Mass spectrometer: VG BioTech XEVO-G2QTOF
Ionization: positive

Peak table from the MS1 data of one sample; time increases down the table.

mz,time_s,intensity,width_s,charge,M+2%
335.198,704,4.5e2,7,-,-
349.181,704,3.5e2,10,-,-
941.601,704,2.8e2,4,-,-
365.180,704,2.1e2,7,-,-
420.324,704,2.0e2,12,-,-
353.199,704,1.3e2,8,-,-
235.135,704,1.3e2,11,-,-
354.411,705,4.7e2,8,-,-
171.149,705,3.4e2,18,-,-
507.218,705,3.2e2,27,-,-
593.282,705,2.3e2,6,-,-
236.140,705,2.0e2,12,-,-
321.142,705,1.6e2,7,-,-
565.157,705,1.4e2,3,-,-
413.172,705,1.3e2,5,-,-
409.185,706,1.4e2,8,-,-
591.385,706,1.4e2,7,-,-
124.083,706,3.8e2,6,-,-
367.186,706,3.4e2,14,-,-
143.125,706,2.6e2,16,-,-
589.395,706,2.0e2,6,-,-
501.362,706,1.4e2,4,-,-
240.158,707,5.1e2,11,-,-
231.098,707,3.7e2,13,-,-
637.390,707,2.8e2,9,-,-
284.328,707,1.9e2,12,-,-
391.293,707,1.5e2,6,-,-
153.135,708,4.4e2,11,-,-
235.182,708,2.2e2,4,-,-
198.151,708,1.8e2,7,-,-
236.957,708,1.6e2,7,-,-
853.550,708,1.6e2,5,-,-
837.513,708,1.6e2,6,-,-
606.295,708,1.3e2,4,-,-
144.978,708,4.7e2,14,-,-
354.406,708,3.7e2,15,-,-
853.580,708,2.2e2,5,-,-
608.291,708,2.2e2,12,-,-
112.084,708,2.1e2,5,-,-
136.020,708,1.7e2,10,-,-
637.418,710,3.6e2,5,-,-
787.469,710,2.7e2,7,-,-
507.205,710,2.2e2,14,-,-
793.539,710,1.3e2,4,-,-
788.446,711,2.9e2,6,-,-
236.965,711,2.3e2,5,-,-
385.202,711,1.4e2,6,-,-
792.560,712,3.8e2,3,-,-
614.493,712,1.5e2,3,-,-
508.222,712,1.4e2,8,-,-
129.065,712,1.4e2,9,-,-
769.393,712,1.2e2,7,-,-
607.298,713,5.7e2,4,-,-
707.368,713,2.0e2,8,-,-
613.481,713,1.9e2,6,-,-
363.154,713,1.9e2,13,-,-
621.271,713,1.8e2,15,-,-
226.184,713,1.5e2,7,-,-
226.177,713,3.5e2,23,-,-
787.444,713,2.8e2,9,-,-
399.189,713,1.7e2,25,-,-
331.156,713,1.7e2,11,-,-
526.239,714,3.5e2,9,-,-
349.183,714,2.4e2,12,-,-
191.958,714,1.9e2,6,-,-
645.261,714,1.8e2,13,-,-
1057.706,714,1.5e2,9,-,-
542.231,714,1.4e2,3,-,-
969.648,715,6.6e2,11,-,-
130.159,715,4.7e2,19,-,-
548.335,715,4.6e2,10,2,-
182.187,715,2.1e2,7,-,-
429.242,715,1.6e2,6,-,-
425.169,715,1.3e2,7,-,-
234.960,716,2.2e2,8,-,-
570.360,716,1.7e2,5,-,-
504.304,718,6.3e2,9,2,-
158.116,718,3.2e2,8,-,-
493.847,718,3.0e2,7,-,-
925.590,718,2.5e2,9,-,-
275.121,718,2.1e2,4,-,-
927.628,718,2.0e2,7,-,-
971.662,718,2.0e2,7,-,-
515.871,718,1.9e2,9,-,-
242.284,718,1.8e2,14,-,-
363.161,718,1.8e2,9,-,-
236.956,718,1.6e2,9,-,-
615.431,718,1.4e2,6,-,-
136.084,718,1.3e2,24,-,-
111.090,718,1.3e2,5,-,-
860.679,718,1.3e2,6,-,-
122.924,719,2.4e2,8,-,-
349.173,719,2.3e2,12,-,-
795.534,719,2.2e2,6,-,-
816.646,719,2.0e2,6,1,-
549.341,719,2.0e2,8,-,-
246.121,719,1.7e2,9,-,-
526.820,719,4.6e2,8,2,-
1013.659,719,3.2e2,10,-,-
527.237,719,3.0e2,8,-,-
